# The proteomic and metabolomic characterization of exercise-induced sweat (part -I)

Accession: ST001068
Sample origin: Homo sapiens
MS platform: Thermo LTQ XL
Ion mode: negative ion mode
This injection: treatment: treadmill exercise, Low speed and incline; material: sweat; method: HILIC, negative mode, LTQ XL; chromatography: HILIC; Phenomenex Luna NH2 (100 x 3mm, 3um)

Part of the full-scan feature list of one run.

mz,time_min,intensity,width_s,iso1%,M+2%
129.056,0.09,2.5e4,3,-,-
186.816,0.10,2.9e4,1,-,-
186.796,0.10,2.8e4,3,-,-
193.055,0.10,2.4e4,1,-,-
193.055,0.15,3.0e4,2,-,-
100.961,0.23,3.9e4,3,-,-
186.810,0.26,3.6e4,2,-,-
100.961,0.32,3.7e4,4,-,-
129.056,0.33,2.2e4,2,-,-
186.790,0.38,1.8e4,1,-,-
128.960,0.41,3.8e4,25,-,-
100.961,0.50,3.4e4,13,-,-
186.826,0.52,2.5e4,2,-,-
128.960,0.55,3.5e4,18,-,-
293.179,0.56,1.9e5,2,15,-
265.148,0.56,1.2e6,1,14,-
187.042,0.57,1.6e6,3,7,-
186.046,0.57,3.8e5,3,-,-
247.041,0.57,8.5e4,2,-,-
257.070,0.57,1.1e5,2,-,-
193.054,0.57,6.6e4,3,-,-
339.201,0.60,9.8e4,2,-,-
325.185,0.60,2.3e5,1,27,-
311.169,0.61,3.0e5,2,19,-
297.154,0.61,1.2e5,2,-,-
391.235,0.62,1.0e5,1,-,-
184.074,0.63,4.7e4,1,-,-
100.961,0.63,3.4e4,2,-,-
223.799,0.66,7.0e4,1,-,-
123.903,0.66,3.2e4,1,-,-
134.866,0.66,6.9e4,1,-,-
132.868,0.66,6.3e4,1,-,-
179.058,0.67,8.2e4,3,-,-
267.120,0.67,1.2e5,3,-,-
115.004,0.67,3.3e4,1,-,-
204.125,0.68,3.2e5,1,-,-
146.966,0.69,1.7e5,3,-,-
186.825,0.71,2.4e4,3,-,-
242.098,0.72,3.4e4,2,-,-
240.101,0.73,1.1e5,2,-,-
257.071,0.73,3.3e4,2,-,-
250.130,0.74,2.0e5,6,-,-
129.056,0.74,2.8e4,3,-,-
137.036,0.78,1.7e5,3,-,-
270.946,0.79,5.2e4,3,-,-
272.945,0.79,5.4e4,2,-,-
124.925,0.81,1.4e5,3,-,-
126.923,0.81,1.4e5,3,-,-
103.041,0.82,2.2e4,2,-,-
100.961,0.85,7.4e4,9,-,-
103.004,0.86,4.4e4,4,-,-
144.992,0.86,2.7e4,4,-,-
131.036,0.86,7.9e4,2,-,-
157.015,0.86,4.3e4,2,-,-
113.025,0.87,3.4e4,2,-,-
117.056,0.88,1.9e5,3,-,-
257.070,0.89,9.9e4,5,-,-
193.054,0.89,5.2e4,5,-,-
135.031,0.89,5.0e4,4,-,-
129.056,0.90,1.0e5,4,-,-
188.046,0.90,4.5e4,15,-,-
186.813,0.90,3.1e4,2,-,-
209.067,0.90,5.7e4,3,-,-
247.042,0.90,3.9e4,5,-,-
115.041,0.91,1.6e5,3,-,-
199.039,0.92,3.0e4,3,-,-
117.020,0.93,3.7e6,2,4,-
144.992,0.95,2.4e4,3,-,-
135.031,0.95,2.7e4,2,-,-
128.960,0.96,2.7e4,2,-,-
209.067,0.98,3.3e4,1,-,-
250.130,0.99,3.7e4,3,-,-
103.041,1.01,5.9e4,4,-,-
209.067,1.01,3.1e4,1,-,-
128.960,1.04,3.1e4,4,-,-
186.802,1.10,2.7e4,2,-,-
183.042,1.12,1.9e5,4,-,-
137.036,1.12,2.1e6,4,6,-
186.814,1.12,3.2e4,3,-,-
175.010,1.14,8.5e4,2,-,-
187.042,1.15,1.4e6,2,9,-
186.046,1.15,3.3e5,2,-,-
173.013,1.15,3.1e5,2,-,-
221.013,1.15,1.1e5,2,-,-
247.041,1.15,8.4e4,2,-,-
199.805,1.17,6.5e4,1,-,-
197.808,1.18,1.6e5,2,-,-
195.812,1.19,1.4e5,2,-,-
135.030,1.20,8.7e6,4,4,-
179.057,1.20,2.6e6,2,7,-
125.002,1.21,1.6e6,10,-,-
186.800,1.21,8.3e4,2,-,-
126.999,1.22,5.0e5,10,-,-
188.045,1.23,8.0e4,2,-,-
126.005,1.27,5.6e4,6,-,-
117.020,1.31,7.3e4,6,-,-
133.015,1.32,5.5e4,6,-,-
186.804,1.33,4.2e4,2,-,-
354.987,1.37,4.6e4,4,-,-
144.971,1.38,1.0e5,4,-,-
108.920,1.39,3.5e4,5,-,-
303.980,1.39,3.8e4,2,-,-
409.985,1.40,4.3e4,2,-,-
140.976,1.40,3.2e5,6,-,-
142.973,1.40,3.2e5,5,-,-
125.947,1.40,9.6e4,6,-,-
123.950,1.40,9.4e4,5,-,-
195.977,1.40,6.5e4,6,-,-
126.981,1.40,6.0e4,6,-,-
164.012,1.40,5.9e4,5,-,-
193.980,1.40,5.7e4,3,-,-
356.983,1.40,4.3e4,3,-,-
301.984,1.40,4.9e4,5,-,-
106.923,1.41,4.3e4,4,-,-
215.033,1.42,2.2e5,4,-,-
217.030,1.42,6.8e4,4,-,-
186.046,1.43,7.0e4,4,-,-
128.036,1.44,3.3e5,8,-,-
133.015,1.44,5.3e5,5,-,-
179.057,1.44,5.5e4,4,-,-
225.063,1.44,4.4e4,1,-,-
187.042,1.45,2.6e5,6,-,-
231.032,1.45,5.6e4,3,-,-
247.042,1.46,4.5e4,7,-,-
115.004,1.46,3.7e4,3,-,-
257.069,1.49,2.6e4,2,-,-
102.957,1.50,3.6e4,2,-,-
247.042,1.60,3.6e4,4,-,-
227.104,1.66,5.7e4,4,-,-
117.020,1.68,2.2e4,3,-,-
257.070,1.68,3.1e4,4,-,-
129.056,1.70,3.0e4,2,-,-
186.806,1.71,3.0e4,2,-,-
175.025,1.73,1.0e5,4,-,-
247.041,1.74,2.8e4,5,-,-
193.053,1.81,2.5e4,2,-,-
247.041,1.83,3.4e4,1,-,-
257.071,1.85,4.0e4,14,-,-
129.056,1.85,2.1e4,2,-,-
247.042,1.87,3.1e4,6,-,-
128.960,1.90,2.6e4,5,-,-
129.056,1.94,2.4e4,3,-,-
100.961,1.96,4.8e4,31,-,-
128.960,1.99,2.4e4,2,-,-
133.014,2.02,2.8e4,3,-,-
145.015,2.04,7.1e4,4,-,-
247.041,2.05,3.0e4,3,-,-
128.960,2.07,2.7e4,1,-,-
186.778,2.10,2.1e4,1,-,-
186.796,2.12,2.7e4,2,-,-
102.957,2.13,1.9e4,2,-,-
257.070,2.14,3.6e4,8,-,-
186.826,2.22,3.0e4,1,-,-
247.040,2.25,2.8e4,2,-,-
124.008,2.26,4.8e4,5,-,-
100.961,2.31,4.7e4,27,-,-
186.803,2.32,2.9e4,2,-,-
128.960,2.33,3.4e4,3,-,-
247.041,2.34,3.3e4,2,-,-
186.793,2.41,2.9e4,2,-,-
146.046,2.43,3.9e4,4,-,-
128.960,2.44,4.2e4,3,-,-
257.070,2.47,4.2e4,7,-,-
186.797,2.51,2.8e4,1,-,-
129.056,2.54,2.7e4,2,-,-
257.070,2.60,3.7e4,3,-,-
167.021,2.62,3.7e4,5,-,-
186.798,2.65,3.1e4,4,-,-
257.070,2.67,3.2e4,4,-,-
186.810,2.69,2.6e4,3,-,-
128.960,2.72,2.7e4,2,-,-
129.057,2.77,2.3e4,2,-,-
193.054,2.84,4.6e4,7,-,-
128.960,2.85,2.8e4,4,-,-
257.070,2.87,8.8e4,4,-,-
249.038,2.87,4.5e4,4,-,-
247.042,2.89,9.6e4,6,-,-
340.106,2.90,6.3e4,4,-,-
340.108,2.92,6.7e4,7,-,-
258.081,2.94,3.6e4,3,-,-
186.818,2.95,3.3e4,3,-,-
174.041,2.96,2.0e5,4,-,-
129.039,2.96,3.4e5,5,-,-
134.050,2.96,6.8e4,5,-,-
196.023,2.96,5.0e4,11,-,-
257.079,2.96,2.5e5,4,-,-
279.060,2.97,7.0e4,5,-,-
186.796,2.97,2.9e4,2,-,-
128.036,2.98,6.4e6,5,-,-
164.012,2.99,6.6e4,7,-,-
100.961,3.02,5.6e4,19,-,-
247.041,3.06,7.1e4,6,-,-
128.960,3.06,3.2e4,7,-,-
249.038,3.06,4.0e4,4,-,-
193.055,3.07,3.3e4,5,-,-
174.041,3.09,3.1e4,2,-,-
257.070,3.10,6.3e4,8,-,-
129.056,3.15,2.6e4,3,-,-
186.793,3.16,3.4e4,2,-,-
128.961,3.21,2.7e4,3,-,-
